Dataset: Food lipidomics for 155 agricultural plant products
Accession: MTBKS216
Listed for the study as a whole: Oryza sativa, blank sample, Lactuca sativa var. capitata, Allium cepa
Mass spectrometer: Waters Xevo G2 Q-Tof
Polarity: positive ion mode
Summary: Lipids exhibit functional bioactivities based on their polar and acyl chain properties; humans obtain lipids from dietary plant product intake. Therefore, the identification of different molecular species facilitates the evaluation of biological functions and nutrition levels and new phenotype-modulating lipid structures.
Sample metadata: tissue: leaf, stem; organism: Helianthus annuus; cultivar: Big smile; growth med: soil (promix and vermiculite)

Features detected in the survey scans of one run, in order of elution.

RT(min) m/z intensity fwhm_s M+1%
1.66 144.984 6.5e2 9 -
1.67 149.931 7.5e2 3 -
1.67 952.052 5.2e2 3 -
1.67 211.206 3.3e2 1 -
1.67 342.302 1.5e3 4 -
1.68 342.298 1.2e3 3 -
1.68 600.411 3.3e2 3 -
1.68 1269.083 3.7e2 2 -
1.69 478.288 1.0e3 3 -
1.69 951.564 5.2e2 1 -
1.69 619.432 5.4e2 4 -
1.69 951.810 3.5e2 2 -
1.70 409.277 1.6e3 3 27
1.70 170.128 5.2e2 2 -
1.70 302.305 1.0e3 2 21
1.70 197.000 3.6e2 2 -
1.70 804.465 3.5e2 2 -
1.71 228.231 4.2e2 2 -
1.71 181.121 5.8e2 2 -
1.72 618.423 1.2e3 4 -
1.72 856.511 3.5e2 2 -
1.72 478.296 1.2e3 3 27
1.72 952.314 7.5e2 3 -
1.72 984.807 5.5e2 2 -
1.72 538.355 4.9e2 3 -
1.72 615.396 3.5e2 2 -
1.72 267.274 3.4e2 2 -
1.73 171.143 4.0e2 1 -
1.73 297.236 3.4e2 3 -
1.73 279.233 8.5e2 3 -
1.73 173.124 3.5e2 2 -
1.74 521.349 1.2e3 4 -
1.74 327.388 5.2e2 2 -
1.74 832.475 4.1e2 2 -
1.74 225.166 3.6e2 2 -
1.74 615.406 3.3e2 3 -
1.75 188.958 6.2e2 9 -
1.75 297.242 4.9e2 3 -
1.75 840.527 4.4e2 3 -
1.75 279.227 6.9e2 2 30
